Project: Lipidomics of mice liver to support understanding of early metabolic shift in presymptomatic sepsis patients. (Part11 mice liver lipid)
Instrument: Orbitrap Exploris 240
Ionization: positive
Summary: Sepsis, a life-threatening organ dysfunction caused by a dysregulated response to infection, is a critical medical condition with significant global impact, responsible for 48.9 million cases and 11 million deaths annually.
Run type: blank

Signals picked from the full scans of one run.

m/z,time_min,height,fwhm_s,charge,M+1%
840.625,18.04,7.7e4,11,-,-
733.800,18.04,6.9e4,6,-,-
1076.763,18.04,6.6e4,80,-,-
798.928,18.04,6.4e4,10,-,-
770.566,18.04,6.1e4,4,-,-
363.310,18.04,4.7e4,18,-,-
459.362,18.05,1.2e5,152,-,-
788.577,18.05,7.6e4,47,-,-
855.970,18.05,6.9e4,16,-,-
819.597,18.05,5.9e4,5,-,-
516.374,18.05,4.9e4,16,-,-
469.296,18.05,4.6e4,4,-,-
549.918,18.06,5.6e4,8,-,-
734.049,18.06,5.6e4,7,-,-
1091.744,18.06,5.5e4,22,-,-
478.844,18.06,5.5e4,18,-,-
753.219,18.06,4.8e4,6,-,-
992.959,18.06,4.7e4,5,-,-
515.891,18.06,4.7e4,7,-,-
1071.791,18.07,5.4e4,10,-,-
1021.701,18.07,5.1e4,14,-,-
631.393,18.07,4.9e4,14,-,-
788.479,18.08,1.0e5,191,-,-
806.592,18.08,7.3e4,31,-,-
1042.770,18.08,6.5e4,22,-,-
769.565,18.08,5.7e4,5,-,-
732.446,18.08,5.1e4,12,-,-
559.425,18.08,4.9e4,8,-,-
464.431,18.08,4.9e4,13,-,-
767.562,18.09,1.1e5,26,-,-
714.528,18.09,9.0e4,8,-,-
895.000,18.09,8.1e4,47,-,-
673.494,18.09,7.7e4,24,-,-
953.581,18.09,5.4e4,19,-,-
212.143,18.09,5.1e4,11,-,-
983.716,18.09,5.1e4,5,-,-
682.514,18.10,7.9e4,3,-,-
815.596,18.10,6.7e4,5,-,-
762.821,18.10,5.8e4,7,-,-
818.099,18.10,5.2e4,5,-,-
391.342,18.10,5.0e4,9,-,-
761.554,18.10,5.0e4,9,-,-
385.179,18.10,4.6e4,20,-,-
875.986,18.11,7.2e4,6,-,-
705.520,18.11,6.9e4,15,-,-
914.678,18.11,6.3e4,11,-,-
956.708,18.11,6.2e4,24,-,-
372.102,18.11,5.6e4,90,-,-
700.520,18.11,5.2e4,17,-,-
522.204,18.11,4.7e4,9,-,-
733.547,18.12,1.1e5,34,-,-
663.166,18.12,7.4e4,27,-,-
748.215,18.12,5.9e4,8,-,-
573.359,18.12,5.5e4,16,-,-
615.454,18.12,4.8e4,10,-,-
744.548,18.12,4.6e4,6,-,-
1077.766,18.12,4.5e4,6,-,-
869.647,18.13,7.9e4,47,-,-
688.520,18.13,6.3e4,121,-,-
736.205,18.13,5.9e4,5,-,-
796.743,18.13,4.8e4,3,-,-
604.456,18.14,8.7e4,60,-,-
675.507,18.14,5.8e4,14,-,-
798.927,18.14,5.8e4,5,-,-
1043.273,18.16,8.3e4,42,-,-
762.561,18.16,8.2e4,9,-,-
733.800,18.16,6.1e4,8,-,-
551.346,18.16,6.0e4,13,-,-
754.552,18.16,5.7e4,5,-,-
745.262,18.16,5.5e4,7,-,-
991.734,18.16,4.7e4,11,-,-
783.576,18.17,7.8e4,6,-,-
628.464,18.17,6.2e4,93,-,-
934.028,18.17,5.9e4,8,-,-
474.380,18.17,5.0e4,72,-,-
817.276,18.18,9.5e4,36,-,-
642.479,18.18,8.9e4,212,-,-
803.590,18.18,8.6e4,18,-,-
835.618,18.18,6.6e4,18,-,-
801.587,18.18,6.4e4,12,-,-
565.855,18.18,6.1e4,20,-,-
658.477,18.18,5.5e4,24,-,-
516.374,18.18,4.9e4,8,-,-
520.395,18.18,4.7e4,14,-,-
1021.701,18.18,4.6e4,8,-,-
777.234,18.19,6.6e4,10,-,-
1159.357,18.19,5.1e4,6,-,-
703.215,18.19,5.1e4,7,-,-
364.342,18.19,4.6e4,5,-,-
267.003,18.20,9.5e4,278,-,-
786.577,18.20,7.8e4,9,-,-
631.392,18.20,6.7e4,5,-,-
573.854,18.20,5.9e4,15,-,-
513.322,18.20,5.8e4,32,-,-
794.582,18.20,5.3e4,6,-,-
541.450,18.20,4.9e4,8,-,-
568.348,18.20,4.7e4,22,-,-
861.630,18.20,4.6e4,6,-,-
791.588,18.21,1.1e5,21,-,-
772.567,18.21,1.1e5,13,-,-
755.555,18.21,6.1e4,9,-,-
769.897,18.21,6.0e4,6,-,-
389.338,18.21,5.1e4,18,-,-
830.607,18.22,1.0e5,6,-,-
760.550,18.22,8.7e4,37,-,-
818.595,18.22,7.2e4,7,-,-
775.690,18.22,6.2e4,20,-,-
815.599,18.22,5.1e4,9,-,-
768.565,18.23,7.3e4,7,-,-
629.196,18.23,6.2e4,89,-,-
1021.995,18.23,5.5e4,3,-,-
565.567,18.23,5.5e4,41,-,-
686.202,18.23,4.5e4,6,-,-
636.981,18.24,8.6e4,80,-,-
895.334,18.24,5.9e4,11,-,-
762.820,18.24,5.8e4,3,-,-
692.837,18.25,5.3e4,13,-,-
1130.836,18.25,4.8e4,7,-,-
687.507,18.26,9.3e4,22,-,-
762.891,18.26,7.2e4,16,-,-
855.971,18.26,5.3e4,16,-,-
856.971,18.26,4.6e4,7,-,-
714.527,18.28,8.2e4,5,-,-
557.348,18.28,6.6e4,44,-,-
764.896,18.28,5.7e4,5,-,-
769.564,18.28,5.6e4,7,-,-
849.629,18.28,4.8e4,6,-,-
719.533,18.29,1.0e5,5,-,-
491.309,18.29,7.3e4,78,-,-
898.667,18.29,6.7e4,36,-,-
782.581,18.29,6.2e4,16,-,-
529.332,18.29,5.7e4,7,-,-
956.708,18.29,5.7e4,22,-,-
710.395,18.30,1.7e5,267,-,-
1048.803,18.30,7.7e4,29,-,-
818.276,18.30,7.4e4,43,-,-
775.566,18.30,6.8e4,27,-,-
584.358,18.30,5.1e4,28,-,-
876.640,18.31,6.3e4,7,-,-
469.393,18.31,6.3e4,26,-,-
821.603,18.32,7.4e4,9,-,-
983.715,18.32,5.0e4,6,-,-
238.099,18.32,4.8e4,14,-,-
777.236,18.33,7.7e4,8,-,-
743.678,18.33,7.5e4,20,-,-
705.521,18.33,7.1e4,9,-,-
785.576,18.33,6.5e4,3,-,-
731.037,18.33,5.8e4,7,-,-
379.917,18.33,5.4e4,18,-,-
837.619,18.33,5.1e4,5,-,-
763.068,18.33,5.0e4,5,-,-
673.415,18.33,4.8e4,6,-,-
466.374,18.33,4.6e4,11,-,-
748.544,18.34,1.1e5,21,-,-
743.546,18.34,1.1e5,5,-,-
753.561,18.34,9.7e4,5,-,-
909.555,18.34,6.6e4,32,-,-
1008.729,18.34,6.6e4,26,-,-
327.008,18.34,5.9e4,88,-,-
322.210,18.34,5.7e4,11,-,-
1130.335,18.34,5.6e4,12,-,-
298.347,18.34,5.2e4,26,-,-
464.431,18.34,5.1e4,6,-,-
413.885,18.34,5.0e4,25,-,-
288.290,18.34,4.6e4,7,-,-
469.296,18.34,4.6e4,12,-,-
445.346,18.35,6.6e4,88,-,-
775.067,18.35,4.7e4,3,-,-
665.460,18.36,5.3e4,7,-,-
595.873,18.36,5.2e4,5,-,-
212.143,18.36,5.1e4,5,-,-
972.388,18.36,4.8e4,5,-,-
820.603,18.37,9.9e4,14,-,-
659.480,18.37,5.9e4,13,-,-
675.508,18.37,5.2e4,7,-,-
782.239,18.37,5.2e4,9,-,-
487.393,18.39,9.5e4,110,-,-
735.874,18.39,8.2e4,6,-,-
746.560,18.39,6.9e4,22,-,-
927.689,18.39,6.3e4,22,-,-
497.424,18.39,6.3e4,31,-,-
534.283,18.39,5.3e4,57,-,-
446.296,18.39,4.6e4,7,-,-
695.022,18.40,1.2e5,12,2,57
985.231,18.40,1.2e5,32,-,-
759.673,18.40,7.6e4,25,-,-
825.604,18.40,7.3e4,7,-,-
760.056,18.40,5.5e4,7,-,-
682.514,18.41,7.9e4,11,-,-
728.658,18.41,6.8e4,18,-,-
794.581,18.41,6.4e4,11,-,-
1091.743,18.41,5.3e4,19,-,-
485.388,18.41,5.2e4,7,-,-
477.301,18.42,6.3e4,25,-,-
867.636,18.42,6.1e4,6,-,-
1042.770,18.42,6.0e4,16,-,-
608.385,18.42,5.9e4,55,-,-
609.881,18.42,5.7e4,8,-,-
335.869,18.42,5.2e4,7,-,-
611.185,18.42,5.0e4,5,-,-
480.426,18.42,5.0e4,14,-,-
876.318,18.42,4.8e4,5,-,-
985.730,18.43,1.0e5,41,-,-
371.163,18.43,9.4e4,203,-,-
981.596,18.43,5.1e4,13,-,-
914.677,18.43,5.1e4,7,-,-
1048.802,18.44,7.7e4,44,-,-
406.389,18.44,5.5e4,13,-,-
703.215,18.44,4.9e4,12,-,-
735.539,18.45,8.1e4,22,-,-
734.528,18.45,5.7e4,7,-,-
692.509,18.45,4.6e4,4,-,-
861.631,18.46,8.1e4,18,-,-
636.981,18.46,7.8e4,26,-,-
848.628,18.46,6.8e4,7,-,-
991.735,18.46,6.7e4,20,-,-
601.471,18.46,5.3e4,8,-,-
894.663,18.47,7.8e4,17,-,-
953.041,18.47,7.2e4,20,-,-
765.225,18.47,6.5e4,11,-,-
748.051,18.47,6.2e4,5,-,-
309.227,18.47,6.1e4,39,-,-
768.563,18.47,5.6e4,6,-,-
756.557,18.47,4.7e4,11,-,-
719.536,18.48,7.3e4,17,-,-
1040.632,18.48,7.2e4,131,1,70
875.986,18.48,6.6e4,33,-,-
585.108,18.48,6.1e4,10,-,-
362.369,18.48,5.2e4,6,-,-
723.582,18.48,4.8e4,19,-,-
933.693,18.50,8.7e4,67,-,-
776.573,18.50,8.4e4,27,-,-
1080.793,18.50,5.4e4,6,-,-
972.388,18.50,5.0e4,9,-,-
705.520,18.51,7.0e4,8,-,-
815.596,18.51,6.6e4,9,-,-
1014.751,18.51,6.4e4,16,-,-
691.506,18.52,7.4e4,34,-,-
796.582,18.53,8.9e4,26,-,-
786.577,18.53,8.1e4,8,-,-
754.553,18.53,7.9e4,7,-,-
835.618,18.53,6.5e4,8,-,-
557.445,18.53,6.0e4,105,-,-
499.816,18.53,5.5e4,10,-,-
629.196,18.53,5.3e4,9,-,-
776.234,18.53,4.9e4,6,-,-
583.878,18.53,4.7e4,7,-,-
673.494,18.54,6.9e4,8,-,-
1063.785,18.54,6.2e4,62,-,-
732.446,18.54,6.1e4,23,-,-
775.066,18.54,5.7e4,9,-,-
515.891,18.54,5.2e4,25,-,-
876.532,18.54,4.8e4,8,-,-
799.589,18.54,4.7e4,3,-,-
965.714,18.55,6.4e4,63,-,-
702.215,18.55,5.7e4,8,-,-
675.508,18.55,5.4e4,7,-,-
565.855,18.55,5.3e4,16,-,-
267.131,18.55,4.8e4,3,-,-
587.868,18.56,6.9e4,30,-,-
436.400,18.56,6.4e4,122,-,-
1072.797,18.56,6.3e4,3,-,-
672.526,18.56,6.0e4,15,-,-
767.727,18.56,5.9e4,4,-,-
695.519,18.56,5.7e4,19,-,-
704.779,18.56,5.6e4,7,-,-
478.844,18.56,5.4e4,13,-,-
656.494,18.56,5.3e4,62,-,-
385.179,18.56,5.2e4,60,-,-
300.202,18.56,5.1e4,18,-,-
406.389,18.56,4.9e4,9,-,-
1100.814,18.56,4.8e4,17,-,-
865.530,18.56,4.7e4,8,-,-
757.556,18.57,8.8e4,8,-,-
1013.750,18.57,8.3e4,100,-,-
801.588,18.57,7.1e4,12,-,-
859.630,18.57,6.4e4,7,-,-
895.334,18.57,6.0e4,16,-,-
808.592,18.57,5.7e4,18,-,-
876.640,18.57,5.6e4,7,-,-
731.202,18.57,4.9e4,5,-,-
777.072,18.58,7.7e4,13,-,-
749.549,18.58,7.4e4,14,-,-
516.374,18.58,5.7e4,35,-,-
422.882,18.58,5.2e4,18,-,-
706.522,18.59,6.6e4,8,-,-
682.515,18.59,6.4e4,5,-,-
482.856,18.59,4.8e4,9,-,-
436.261,18.59,4.5e4,6,-,-
765.574,18.61,8.9e4,76,-,-
521.830,18.61,7.4e4,23,-,-
339.345,18.61,6.1e4,38,-,-
710.519,18.61,6.0e4,8,-,-
208.891,18.61,5.9e4,25,-,-
953.041,18.61,5.6e4,5,-,-
1034.823,18.61,5.5e4,57,-,-
541.450,18.61,4.5e4,5,-,-
312.362,18.62,7.1e4,157,-,-
834.615,18.62,6.6e4,4,-,-
934.028,18.62,6.3e4,21,-,-
806.594,18.62,5.7e4,22,-,-
983.716,18.62,5.4e4,17,-,-
800.716,18.62,4.9e4,5,-,-
529.415,18.62,4.7e4,5,-,-
473.377,18.63,1.6e5,137,-,-
821.602,18.63,8.0e4,7,-,-
830.611,18.63,6.9e4,5,-,-
816.097,18.63,5.6e4,7,-,-
611.185,18.63,5.6e4,9,-,-
460.364,18.63,5.3e4,7,-,-
363.310,18.63,5.0e4,36,-,-
714.526,18.64,7.1e4,6,-,-
492.405,18.64,6.5e4,108,-,-
743.677,18.64,5.2e4,14,-,-
799.587,18.64,4.8e4,4,-,-
909.556,18.64,4.7e4,4,-,-
777.236,18.65,7.9e4,17,-,-
780.571,18.65,7.1e4,6,-,-
756.559,18.65,6.2e4,4,-,-
346.881,18.65,5.5e4,14,-,-
804.088,18.65,5.4e4,4,-,-
469.296,18.65,5.1e4,13,-,-
322.210,18.65,5.0e4,25,-,-
661.495,18.66,8.7e4,70,-,-
726.533,18.66,8.1e4,9,-,-
855.971,18.66,6.5e4,26,-,-
485.388,18.66,5.0e4,36,-,-
520.436,18.66,4.9e4,6,-,-
1071.793,18.67,7.1e4,5,-,-
775.065,18.67,4.6e4,7,-,-
746.046,18.68,6.8e4,7,-,-
643.819,18.68,6.5e4,7,-,-
876.531,18.68,5.6e4,21,-,-
820.603,18.69,7.7e4,13,-,-
746.560,18.69,6.8e4,7,-,-
1043.773,18.69,6.5e4,11,-,-
775.690,18.69,6.2e4,12,-,-
824.604,18.69,5.3e4,5,-,-
797.583,18.69,5.0e4,7,-,-
811.604,18.70,1.1e5,17,-,-
1021.702,18.70,7.6e4,22,-,-
850.625,18.70,6.4e4,14,-,-
847.618,18.70,5.7e4,3,-,-
665.460,18.70,5.1e4,22,-,-
494.442,18.70,5.1e4,18,-,-
491.374,18.70,4.9e4,6,-,-
797.929,18.71,1.0e5,24,-,-
914.677,18.71,6.6e4,30,-,-
767.064,18.71,6.5e4,10,-,-
614.409,18.71,6.0e4,53,-,-
425.364,18.71,5.7e4,97,-,-
813.595,18.71,5.2e4,10,-,-
578.939,18.71,4.8e4,7,-,-
477.302,18.71,4.7e4,4,-,-
1014.252,18.73,9.8e4,74,-,-
755.552,18.73,7.7e4,13,-,-
513.419,18.73,7.6e4,207,-,-
775.564,18.73,6.2e4,24,-,-
412.853,18.73,6.0e4,13,-,-
475.415,18.73,5.5e4,11,-,-
1130.334,18.73,5.4e4,7,-,-
1101.816,18.73,4.8e4,5,-,-
779.578,18.74,1.1e5,18,-,-
284.910,18.74,7.6e4,215,-,-
823.603,18.74,6.3e4,8,-,-
1091.745,18.74,6.0e4,9,-,-
631.393,18.74,5.8e4,7,-,-
597.224,18.74,5.1e4,20,-,-
551.345,18.74,4.7e4,4,-,-
711.398,18.75,1.0e5,154,-,-
654.332,18.75,9.4e4,324,-,-
705.521,18.75,6.4e4,8,-,-
757.555,18.75,6.4e4,8,-,-
466.374,18.75,5.1e4,7,-,-
565.567,18.75,4.9e4,9,-,-
1076.763,18.76,7.1e4,54,-,-
624.236,18.76,6.9e4,103,-,-
952.701,18.76,6.4e4,5,-,-
799.588,18.76,5.8e4,5,-,-
833.605,18.76,5.3e4,5,-,-
285.154,18.76,4.9e4,28,-,-
653.407,18.76,4.6e4,9,-,-
251.047,18.77,6.0e4,150,-,-
611.185,18.77,5.2e4,7,-,-
765.060,18.77,5.1e4,6,-,-
979.765,18.77,4.6e4,7,-,-
450.415,18.78,8.0e4,211,-,-
688.519,18.78,6.5e4,57,-,-
692.838,18.78,6.2e4,4,-,-
499.816,18.78,5.7e4,11,-,-
765.226,18.78,5.4e4,7,-,-
559.424,18.78,4.9e4,33,-,-
346.881,18.78,4.7e4,3,-,-
740.555,18.79,1.4e5,26,-,-
758.666,18.79,1.2e5,182,-,-
836.621,18.79,1.1e5,78,-,-
791.588,18.79,1.0e5,25,-,-
834.616,18.79,6.6e4,5,-,-
806.593,18.79,6.6e4,6,-,-
956.708,18.79,6.3e4,6,-,-
